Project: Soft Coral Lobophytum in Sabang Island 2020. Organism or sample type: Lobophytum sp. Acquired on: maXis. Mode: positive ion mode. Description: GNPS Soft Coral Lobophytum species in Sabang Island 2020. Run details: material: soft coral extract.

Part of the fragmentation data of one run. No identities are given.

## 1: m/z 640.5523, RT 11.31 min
(84.994 133); (95.053 36); (112.045 52); (144.076 40); (151.124 27); (177.140 46); (195.154 71); (267.250 24); (285.266 31); (295.178 39); (297.192 189); (298.194 29); (638.533 247); (640.551 1000)

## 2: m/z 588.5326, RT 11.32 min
(107.054 226); (109.072 119); (145.077 172); (147.093 163); (173.112 84); (201.144 93); (219.083 157); (267.102 89); (331.255 186); (335.285 131); (543.500 116); (585.496 968); (586.493 373); (588.528 1000)

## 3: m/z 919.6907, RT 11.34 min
(551.264 307); (552.268 150); (625.223 983); (626.225 342); (627.220 254); (639.281 169); (642.223 82); (643.232 512); (644.238 162); (645.229 149); (903.523 139); (904.525 78); (917.590 180); (919.691 1000)

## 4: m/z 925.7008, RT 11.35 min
(625.220 566); (626.225 855); (627.220 920); (628.223 349); (643.229 242); (644.234 376); (645.231 438); (646.228 144); (904.530 122); (905.527 98); (921.710 87); (922.536 163); (923.533 224); (925.704 1000)

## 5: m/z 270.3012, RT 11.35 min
(83.051 18); (102.097 72); (111.087 20); (132.962 19); (133.074 26); (173.107 18); (184.182 33); (186.200 350); (187.201 23); (226.235 152); (227.237 24); (230.124 17); (268.250 35); (270.300 1000)

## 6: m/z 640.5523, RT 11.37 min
(84.995 157); (95.053 28); (112.046 52); (144.076 40); (151.124 27); (177.142 68); (195.155 54); (267.251 50); (285.267 28); (295.180 31); (297.194 224); (298.200 40); (638.538 254); (640.552 1000)

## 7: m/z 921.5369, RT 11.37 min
(551.263 93); (552.268 94); (593.196 99); (625.222 1000); (626.224 425); (627.221 372); (628.227 114); (642.221 103); (643.232 479); (644.235 231); (645.232 169); (903.526 107); (919.693 111); (921.536 87)

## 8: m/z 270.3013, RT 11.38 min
(97.070 21); (100.049 22); (102.098 32); (117.046 34); (145.076 42); (147.091 20); (156.069 22); (158.164 48); (184.184 38); (186.200 449); (187.201 30); (226.235 242); (227.239 32); (270.301 1000)

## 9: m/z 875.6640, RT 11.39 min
(308.254 12); (533.253 32); (534.254 49); (592.269 24); (593.276 84); (594.277 97); (595.280 27); (811.464 65); (812.470 22); (871.577 23); (872.589 229); (873.116 20); (873.597 125); (875.663 1000)

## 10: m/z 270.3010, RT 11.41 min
(102.098 21); (133.074 27); (147.088 20); (158.160 18); (184.184 19); (186.201 368); (187.207 63); (204.041 19); (213.146 20); (226.235 113); (254.233 41); (268.244 21); (270.301 1000)

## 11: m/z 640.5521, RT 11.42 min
(81.035 18); (84.994 166); (109.071 25); (112.047 37); (144.076 28); (177.142 40); (195.154 65); (285.264 23); (295.181 31); (297.193 211); (298.195 48); (637.537 17); (638.539 247); (640.551 1000)

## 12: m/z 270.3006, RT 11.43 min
(85.065 21); (100.081 37); (112.045 21); (142.136 21); (156.147 24); (184.188 47); (185.189 24); (186.200 353); (187.205 47); (226.232 163); (227.236 37); (230.122 20); (242.105 24); (270.300 1000)

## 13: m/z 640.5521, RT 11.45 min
(84.994 149); (112.047 33); (144.077 39); (151.123 25); (153.140 22); (177.141 51); (195.155 72); (267.255 49); (285.265 34); (295.179 28); (297.193 183); (298.197 31); (638.536 238); (640.551 1000)

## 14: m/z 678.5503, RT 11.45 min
(331.254 56); (358.299 144); (359.299 44); (422.301 509); (423.301 116); (424.302 46); (541.456 112); (542.461 31); (614.550 291); (615.550 105); (617.473 31); (675.516 45); (676.544 100); (678.549 1000)

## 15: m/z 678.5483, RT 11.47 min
(331.253 35); (358.299 224); (359.301 48); (360.314 28); (422.300 601); (423.304 151); (424.308 43); (541.456 59); (614.548 280); (615.553 97); (617.478 25); (675.524 44); (676.547 75); (678.549 1000)

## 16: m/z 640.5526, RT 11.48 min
(84.994 126); (95.053 46); (97.070 23); (144.076 38); (177.142 34); (195.154 61); (267.252 39); (285.267 30); (295.178 44); (297.192 196); (298.195 31); (637.523 28); (638.536 239); (640.553 1000)

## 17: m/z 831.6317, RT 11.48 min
(147.052 12); (226.937 14); (338.177 18); (355.140 23); (359.170 23); (429.327 14); (430.328 16); (515.441 20); (719.474 33); (720.464 24); (766.601 28); (828.642 46); (829.634 151); (831.631 1000)

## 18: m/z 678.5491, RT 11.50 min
(220.149 16); (358.298 176); (359.302 60); (360.314 17); (422.301 487); (423.303 123); (424.302 40); (614.549 218); (615.551 76); (616.564 22); (617.473 20); (675.516 62); (676.535 44); (678.549 1000)

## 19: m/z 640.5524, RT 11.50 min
(84.994 166); (95.053 39); (112.046 49); (144.076 30); (177.143 66); (195.154 50); (267.255 26); (295.177 54); (297.194 205); (298.195 53); (356.270 24); (637.529 24); (638.536 312); (640.552 1000)

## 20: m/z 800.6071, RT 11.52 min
(86.063 17); (104.076 169); (132.074 63); (202.044 15); (353.163 21); (355.181 52); (425.339 14); (452.355 53); (453.362 19); (603.463 23); (738.498 36); (797.541 22); (798.593 108); (800.608 1000)

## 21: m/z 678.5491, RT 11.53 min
(165.067 27); (358.298 228); (359.303 58); (360.314 35); (422.300 551); (423.302 144); (424.299 44); (425.312 24); (614.548 277); (615.551 108); (617.471 35); (675.518 69); (676.547 77); (678.548 1000)

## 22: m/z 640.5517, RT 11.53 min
(84.995 140); (99.012 32); (112.045 34); (144.076 33); (177.140 50); (195.153 41); (267.254 36); (285.266 30); (295.179 39); (297.193 210); (298.196 52); (637.532 33); (638.537 250); (640.553 1000)

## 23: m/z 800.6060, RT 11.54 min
(104.076 177); (132.076 47); (178.086 23); (339.151 21); (353.164 20); (355.175 40); (356.182 33); (452.359 162); (453.363 51); (533.249 23); (738.504 26); (797.604 44); (798.587 92); (800.608 1000)

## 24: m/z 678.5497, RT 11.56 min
(165.067 48); (358.298 212); (359.302 60); (422.301 612); (423.301 125); (424.298 49); (541.460 73); (614.546 273); (615.555 115); (617.474 120); (675.526 65); (675.590 40); (676.553 150); (678.551 1000)

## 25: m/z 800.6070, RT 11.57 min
(104.076 177); (132.075 73); (338.173 40); (339.148 34); (353.165 42); (355.177 126); (356.184 42); (452.357 355); (453.361 97); (454.362 31); (533.253 67); (603.463 39); (798.591 70); (800.606 1000)

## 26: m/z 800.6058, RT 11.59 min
(104.077 149); (132.074 69); (202.038 43); (338.173 49); (339.145 35); (353.162 51); (355.177 138); (356.185 32); (452.357 445); (453.360 129); (468.353 42); (533.249 55); (798.600 73); (800.608 1000)

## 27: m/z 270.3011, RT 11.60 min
(85.069 18); (102.099 48); (111.084 19); (149.045 21); (186.201 283); (187.203 68); (226.235 134); (227.240 35); (270.301 1000)

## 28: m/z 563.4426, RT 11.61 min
(119.057 28); (121.073 37); (133.074 26); (149.071 38); (161.073 61); (163.087 29); (285.206 32); (304.246 36); (307.191 138); (308.195 32); (560.510 117); (561.401 21); (561.495 71); (563.442 1000)

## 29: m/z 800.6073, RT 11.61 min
(104.076 161); (132.074 64); (202.040 24); (338.175 29); (353.162 26); (355.176 67); (356.185 21); (452.358 201); (453.363 43); (533.250 24); (797.599 28); (798.584 42); (798.635 24); (800.608 1000)

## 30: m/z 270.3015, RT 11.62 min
(102.098 29); (114.100 22); (173.108 25); (186.201 400); (187.204 106); (204.041 25); (213.093 22); (226.236 95); (254.232 45); (268.244 33); (270.301 1000)
